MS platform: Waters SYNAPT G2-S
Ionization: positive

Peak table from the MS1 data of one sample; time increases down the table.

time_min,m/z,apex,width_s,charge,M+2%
4.45,253.142,1.9e3,23,-,-
4.45,175.112,1.8e3,20,-,-
4.45,235.133,1.8e3,28,-,-
4.45,195.137,1.2e3,20,-,-
4.45,451.156,8.3e2,32,-,-
4.45,301.163,6.9e2,20,-,-
4.45,486.231,4.9e2,51,-,-
4.45,339.178,4.7e2,64,-,-
4.45,215.016,2.2e2,36,-,-
4.51,223.072,1.6e3,25,-,-
4.51,233.153,1.2e3,20,-,-
4.51,245.894,8.2e2,72,-,-
4.51,191.941,7.7e2,152,-,-
4.51,102.013,5.1e2,104,-,-
4.51,117.960,2.5e2,53,-,-
4.57,297.166,1.1e3,23,-,-
4.57,488.246,1.0e3,12,-,-
4.57,193.133,6.5e2,24,-,-
4.57,261.128,3.8e2,23,-,-
4.57,196.913,3.4e2,67,-,-
4.64,273.110,1.3e3,36,-,-
4.64,163.111,1.1e3,24,-,-
4.64,453.104,7.6e2,28,-,-
4.64,110.975,4.2e2,69,-,-
4.70,165.091,1.6e3,28,-,-
4.70,545.285,1.1e3,21,2,-
4.70,214.917,4.2e2,72,-,-
4.70,223.169,3.2e2,35,-,-
4.70,287.915,2.4e2,35,-,-
4.70,135.993,2.4e2,69,-,-
4.78,411.161,1.7e3,16,1,-
4.78,283.165,6.6e2,44,-,-
4.78,166.957,3.5e2,36,-,-
4.78,184.885,3.4e2,20,-,-
4.84,151.922,1.0e3,56,-,-
4.84,307.115,5.7e2,33,-,-
4.84,279.863,2.0e2,36,-,-
4.92,391.132,1.9e3,20,-,-
4.92,179.064,4.3e2,64,-,-
4.92,261.132,4.0e2,31,-,-
4.92,114.965,2.8e2,24,-,-
4.97,285.075,1.6e3,16,-,-
4.97,151.075,1.6e3,16,-,-
4.97,305.186,1.6e3,28,-,-
4.97,263.127,1.4e3,28,-,-
4.97,219.031,1.3e3,20,-,-
4.97,289.103,1.3e3,20,-,-
4.97,149.096,1.3e3,16,-,-
4.97,196.976,1.1e3,20,-,-
4.97,121.102,1.1e3,16,-,-
4.97,245.118,9.7e2,36,-,-
4.97,161.059,8.0e2,20,-,-
4.97,214.986,7.5e2,24,-,-
4.97,427.156,4.0e2,24,-,-
4.97,168.102,2.3e2,36,-,-
5.03,345.181,4.2e2,28,-,-
5.11,268.910,1.3e3,72,1,-
5.11,125.986,1.2e3,99,-,-
5.11,126.972,1.1e3,209,-,-
5.11,409.182,1.1e3,28,-,-
5.11,360.238,1.0e3,13,-,-
5.11,117.935,1.0e3,125,-,-
5.11,112.956,9.2e2,28,-,-
5.11,167.918,8.9e2,77,-,-
5.11,142.966,7.5e2,104,-,-
5.11,208.944,7.0e2,79,-,-
5.11,471.219,6.0e2,24,-,-
5.11,181.933,4.6e2,56,-,-
5.11,413.216,4.5e2,24,-,-
5.11,131.049,4.1e2,35,-,-
5.11,193.917,2.8e2,61,-,-
5.11,205.158,2.7e2,40,-,-
5.11,222.960,2.3e2,24,-,-
5.17,271.206,1.4e3,35,-,-
5.17,429.173,1.2e3,16,-,-
5.17,383.132,1.2e3,20,-,-
5.17,218.928,9.6e2,92,-,-
5.17,130.966,8.2e2,64,-,-
5.17,158.961,8.1e2,189,-,-
5.17,236.939,7.6e2,160,-,-
5.17,250.900,6.3e2,44,-,-
5.17,114.971,6.3e2,164,-,-
5.17,223.907,6.2e2,51,-,-
5.17,282.221,3.6e2,63,-,-
5.17,286.922,3.3e2,24,-,-
5.17,110.009,3.1e2,148,-,-
5.17,124.956,3.0e2,79,-,-
5.25,567.296,1.8e3,21,2,-
5.25,217.159,1.4e3,20,-,-
5.25,121.029,1.2e3,28,-,-
5.25,370.221,7.8e2,40,-,-
5.25,556.306,4.7e2,20,-,-
5.25,105.033,3.2e2,24,-,-
5.25,179.917,3.1e2,104,-,-
5.25,166.960,2.5e2,20,-,-
5.30,239.059,1.1e3,23,-,-
5.30,159.957,1.1e3,101,-,-
5.30,144.992,1.1e3,192,-,-
5.30,245.078,5.9e2,65,-,-
5.30,287.100,5.3e2,117,-,-
5.30,116.951,4.6e2,153,-,-
5.38,209.939,6.7e2,84,-,-
5.38,331.208,6.6e2,69,-,-
5.38,187.126,4.0e2,92,-,-
5.38,115.039,3.0e2,31,-,-
5.38,103.956,2.4e2,28,-,-
5.44,133.065,1.5e3,20,-,-
5.44,175.076,1.1e3,20,-,-
5.44,203.107,9.9e2,16,-,-
5.50,159.079,7.2e2,15,-,-
5.50,207.111,7.1e2,40,-,-
5.50,217.084,4.6e2,12,-,-
5.50,117.959,4.0e2,49,-,-
5.50,301.128,3.7e2,20,-,-
5.50,153.066,2.1e2,23,-,-
5.57,407.131,1.1e3,43,-,-
5.57,421.147,6.9e2,48,-,-
5.57,199.181,4.0e2,64,-,-
5.63,345.188,1.3e3,16,-,-
5.63,221.079,3.4e2,49,-,-
5.71,425.141,1.2e3,32,-,-
5.71,298.202,9.2e2,20,-,-
5.77,247.096,1.6e3,28,-,-
5.77,141.959,8.7e2,197,-,-
5.77,239.089,4.9e2,32,-,-
5.77,156.043,4.6e2,41,-,-
5.77,135.044,3.6e2,25,-,-
5.85,473.199,1.5e3,20,-,-
5.85,236.167,8.2e2,61,-,-
5.85,131.950,5.2e2,116,-,-
5.85,301.161,4.7e2,20,-,-
5.91,269.136,1.7e3,28,-,-
5.91,385.146,1.5e3,40,-,-
5.91,227.143,1.4e3,24,-,-
5.91,141.070,1.2e3,77,-,-
5.91,197.132,1.1e3,29,-,-
5.91,551.281,1.1e3,54,-,-
5.91,157.101,1.0e3,86,-,-
5.91,232.997,1.0e3,20,-,-
5.91,205.086,9.8e2,20,-,-
5.97,219.138,1.9e3,44,-,-
5.97,217.122,1.8e3,24,-,-
5.97,281.136,1.5e3,44,-,-
5.97,163.112,1.2e3,33,-,-
5.97,467.188,1.2e3,69,-,-
5.97,183.117,7.6e2,29,-,-
5.97,481.205,6.2e2,24,-,-
6.05,201.164,1.5e3,94,-,-
6.05,427.158,1.5e3,17,-,-
6.05,469.171,4.9e2,32,-,-
6.05,225.147,4.8e2,48,-,-
6.10,207.101,1.9e3,29,-,-
6.10,177.091,1.5e3,20,-,-
6.10,239.164,1.4e3,57,-,-
6.10,435.162,1.0e3,54,-,-
6.10,379.173,8.2e2,74,-,-
6.19,478.172,1.7e3,22,-,-
6.19,105.070,1.7e3,77,-,-
6.19,261.147,1.4e3,82,-,-
6.19,233.154,1.3e3,57,-,-
6.19,409.146,1.2e3,54,-,-
6.19,311.144,1.1e3,17,-,-
6.19,107.086,1.1e3,86,-,-
6.19,339.178,1.1e3,54,-,-
6.19,185.116,7.7e2,52,-,-
6.19,433.145,7.3e2,45,-,-
6.24,318.209,1.9e3,57,-,-
6.24,187.148,1.7e3,34,-,-
6.24,221.154,1.6e3,64,-,-
6.24,247.169,1.5e3,74,-,-
6.24,315.178,1.5e3,29,-,-
6.24,293.172,1.5e3,52,-,-
6.24,249.148,1.5e3,37,-,-
6.24,473.172,1.4e3,29,-,-
6.24,217.032,1.4e3,45,-,-
6.24,195.138,1.4e3,29,-,-
6.24,143.086,1.1e3,65,-,-
6.24,173.096,1.1e3,69,-,-
6.24,128.062,1.1e3,81,-,-
6.24,495.219,1.1e3,24,-,-
6.24,233.079,1.0e3,57,-,-
6.24,397.255,1.0e3,45,-,-
6.24,251.180,9.4e2,66,-,-
6.24,129.069,8.7e2,82,-,-
6.24,155.086,8.1e2,54,-,-
6.24,345.168,7.6e2,52,-,-
6.24,429.173,7.6e2,29,-,-
6.24,215.144,7.5e2,74,-,-
6.32,373.273,1.9e3,41,-,-
6.32,281.172,1.7e3,37,-,-
6.32,232.996,1.6e3,17,-,-
6.32,118.065,1.3e3,82,-,-
6.32,203.143,1.3e3,77,-,-
6.32,321.167,1.2e3,37,-,-
6.32,137.096,1.1e3,25,-,-
6.32,185.133,1.0e3,44,-,-
6.32,395.240,9.7e2,86,-,-
6.32,191.143,7.5e2,90,-,-
6.38,393.224,1.6e3,32,-,-
6.38,333.243,1.4e3,34,-,-
6.38,273.184,1.2e3,45,-,-
6.38,275.200,9.2e2,57,-,-
6.38,221.117,8.3e2,57,-,-
6.38,375.214,7.8e2,29,-,-
6.38,207.138,7.1e2,86,-,-
6.38,141.018,6.8e2,77,-,-
6.38,389.191,6.6e2,61,-,-
6.38,331.189,6.5e2,64,-,-
6.44,217.159,1.9e3,54,-,-
6.44,177.127,1.3e3,74,-,-
6.44,381.189,1.3e3,29,-,-
6.44,399.199,1.2e3,24,-,-
6.44,305.173,1.1e3,54,-,-
6.44,259.132,8.7e2,29,-,-
6.44,351.214,8.5e2,52,-,-
6.44,527.283,7.8e2,37,-,-
6.44,335.222,7.2e2,86,-,-
6.44,229.158,6.5e2,70,-,-
6.52,490.206,1.9e3,17,-,-
6.52,427.192,1.6e3,24,-,-
6.52,277.216,1.4e3,37,-,-
6.52,425.178,1.2e3,49,-,-
6.52,433.184,1.0e3,45,-,-
6.52,411.232,8.9e2,41,-,-
6.52,551.242,8.8e2,32,-,-
6.52,227.179,8.6e2,61,-,-
6.52,303.157,8.3e2,61,-,-
6.52,335.183,8.1e2,57,-,-
6.52,241.195,8.0e2,49,-,-
6.52,259.169,7.9e2,49,-,-
6.52,211.148,7.0e2,66,-,-
6.52,307.152,6.6e2,37,-,-
6.52,165.071,5.6e2,24,-,-
6.58,448.304,1.9e3,25,-,-
6.58,277.179,1.4e3,20,-,-
6.58,553.260,1.4e3,25,-,-
6.58,109.101,1.2e3,74,-,-
6.58,337.162,1.1e3,49,-,-
6.58,501.261,1.1e3,17,-,-
6.58,487.223,9.7e2,24,-,-
6.58,493.238,9.4e2,40,-,-
6.58,163.148,9.1e2,66,-,-
6.58,319.151,9.0e2,44,-,-
6.58,301.141,8.6e2,32,-,-
6.58,315.195,8.3e2,45,-,-
6.58,333.206,8.0e2,79,-,-
6.58,417.227,7.6e2,32,-,-
6.58,243.138,7.0e2,57,-,-
6.58,365.190,4.7e2,37,-,-
6.66,607.308,1.6e3,24,-,-
6.66,275.162,1.2e3,20,-,-
6.66,273.148,9.4e2,45,-,-
6.66,491.225,8.9e2,29,-,-
6.66,407.203,8.6e2,32,-,-
6.66,375.176,7.1e2,24,-,-
6.66,423.199,6.5e2,49,-,-
6.66,251.163,5.3e2,102,-,-
6.72,481.202,1.8e3,36,-,-
6.72,379.245,1.8e3,52,-,-
6.72,446.290,1.8e3,24,-,-
6.72,235.169,1.7e3,64,-,-
6.72,483.219,1.5e3,41,-,-
6.72,539.281,1.4e3,33,-,-
6.72,307.189,1.4e3,29,-,-
6.72,193.122,1.3e3,24,-,-
6.72,249.185,1.1e3,57,-,-
6.72,373.197,1.1e3,44,-,-
6.72,175.112,1.1e3,69,-,-
6.72,261.185,1.1e3,61,-,-
6.72,475.192,9.7e2,37,-,-
6.72,309.167,9.5e2,66,-,-
6.72,271.169,9.4e2,20,-,-
6.72,469.204,9.1e2,24,-,-
6.72,291.158,9.0e2,89,-,-
6.72,397.185,7.7e2,53,-,-
6.72,229.124,7.3e2,29,-,-
6.72,165.127,5.7e2,44,-,-
6.72,253.179,5.5e2,17,-,-
6.80,589.296,1.7e3,15,-,-
6.80,465.208,1.6e3,50,-,-
6.80,303.195,1.2e3,41,-,-
6.80,425.212,9.5e2,25,-,-
6.80,353.194,8.8e2,49,-,-
6.80,325.199,7.1e2,29,-,-
6.80,137.096,6.4e2,29,-,-
6.80,169.101,5.4e2,37,-,-
6.80,197.132,4.7e2,40,-,-
6.86,189.128,1.7e3,24,-,-
6.86,409.219,1.4e3,62,-,-
6.86,309.205,1.2e3,37,-,-
6.86,175.148,1.1e3,82,-,-
6.86,347.183,1.1e3,66,-,-
6.86,391.209,9.5e2,57,-,-
6.86,283.171,9.4e2,33,-,-
6.86,537.259,7.9e2,37,-,-
6.86,291.195,7.4e2,29,-,-
6.86,351.177,7.3e2,29,-,-
6.92,149.133,1.2e3,74,-,-
6.92,311.147,8.8e2,29,-,-
6.92,537.266,8.0e2,42,-,-
6.92,509.236,5.9e2,50,-,-
7.00,449.253,1.7e3,37,-,-
7.00,487.251,1.3e3,17,-,-
7.00,379.210,1.3e3,70,-,-
7.00,231.175,1.2e3,25,-,-
7.00,563.282,1.2e3,29,-,-
7.00,459.194,1.0e3,24,-,-
7.00,523.250,9.0e2,52,-,-
7.00,213.164,7.0e2,69,-,-
7.00,195.087,6.5e2,28,-,-
7.00,507.220,6.5e2,37,-,-
7.00,229.195,5.8e2,45,-,-
7.06,517.240,1.9e3,24,-,-
7.06,377.230,1.7e3,28,-,-
7.06,395.167,1.6e3,29,-,-
7.06,325.164,1.2e3,25,-,-
7.06,523.285,6.8e2,42,-,-
7.06,515.279,2.9e2,33,-,-
7.14,535.251,1.1e3,28,-,-
7.14,467.223,9.7e2,25,-,-
7.14,375.214,5.3e2,20,-,-
7.14,337.198,3.9e2,25,-,-
7.20,263.163,1.8e3,20,-,-
7.20,308.207,9.1e2,20,-,-
7.20,152.062,3.5e2,45,-,-
7.28,533.306,1.3e3,35,-,-
7.28,189.091,6.4e2,33,-,-
7.28,297.183,3.4e2,33,-,-
7.34,419.204,1.5e3,20,-,-
7.34,289.177,5.0e2,79,-,-
7.34,179.144,4.5e2,28,-,-
7.34,285.147,3.2e2,23,-,-
7.39,315.173,8.1e2,20,-,-
7.47,149.024,5.7e2,23,-,-
7.47,193.132,2.8e2,25,-,-
7.47,218.157,2.7e2,28,-,-
7.53,449.250,1.4e3,25,-,-
7.53,100.510,5.3e2,40,-,-
7.53,233.079,4.5e2,72,-,-
7.53,221.115,3.8e2,28,-,-
7.53,199.021,3.4e2,28,-,-
7.53,497.272,2.8e2,31,-,-
7.61,115.964,1.7e3,141,-,-
7.61,174.091,2.7e2,36,-,-
7.61,218.107,2.7e2,28,-,-
7.61,301.162,2.2e2,28,-,-
7.61,225.111,2.0e2,28,-,-
7.61,151.112,2.0e2,41,-,-
7.67,100.957,1.7e3,137,-,-
7.67,228.269,1.6e3,20,-,-
7.67,323.183,1.1e3,25,-,-
7.67,345.204,7.0e2,20,-,-
7.67,339.251,5.3e2,28,-,-
7.67,491.259,4.9e2,33,-,-
7.67,112.967,2.9e2,87,-,-
7.67,251.163,2.5e2,25,-,-
7.67,199.185,1.9e2,15,-,-
7.74,443.201,1.2e3,20,-,-
7.74,124.965,1.0e3,117,-,-
7.74,293.173,9.4e2,20,-,-
7.74,171.120,5.8e2,20,-,-
7.74,305.173,5.1e2,25,-,-
7.74,407.203,4.7e2,20,-,-
7.74,119.087,2.4e2,48,-,-
7.80,437.191,1.6e3,12,-,-
7.80,385.178,8.3e2,36,-,-
7.80,126.960,5.5e2,87,-,-
7.80,102.954,3.9e2,61,-,-
7.80,317.118,2.9e2,33,-,-
7.80,471.235,2.7e2,44,-,-
7.80,132.056,2.7e2,115,-,-
7.80,273.093,2.4e2,64,-,-
7.80,335.218,2.1e2,15,-,-
7.86,117.960,8.1e2,121,-,-
7.86,226.953,3.3e2,23,-,-
7.86,221.151,2.2e2,48,-,-
7.94,339.156,2.7e2,28,-,-
7.94,143.959,2.7e2,87,-,-
7.94,131.086,1.4e2,48,-,-
7.99,186.185,8.9e2,23,-,-
7.99,101.965,3.0e2,64,-,-
7.99,323.162,2.7e2,28,-,-
7.99,138.980,2.1e2,44,-,-
7.99,215.890,2.0e2,59,-,-
8.07,259.168,1.0e3,24,-,-
8.07,104.070,2.6e2,20,-,-
8.07,166.097,2.3e2,24,-,-
8.07,353.174,1.9e2,16,-,-
8.13,375.214,1.6e3,20,-,-
8.13,268.300,3.5e2,28,-,-
8.13,216.127,3.3e2,31,-,-
8.13,305.207,2.7e2,33,-,-
8.13,125.071,2.2e2,72,-,-
8.21,325.199,9.9e2,15,-,-
8.21,149.023,7.0e2,20,-,-
8.21,488.278,1.9e2,24,-,-
8.27,271.187,1.5e3,23,-,-
8.27,249.183,9.3e2,31,-,-
8.27,436.344,7.3e2,16,-,-
8.27,286.310,6.8e2,48,-,-
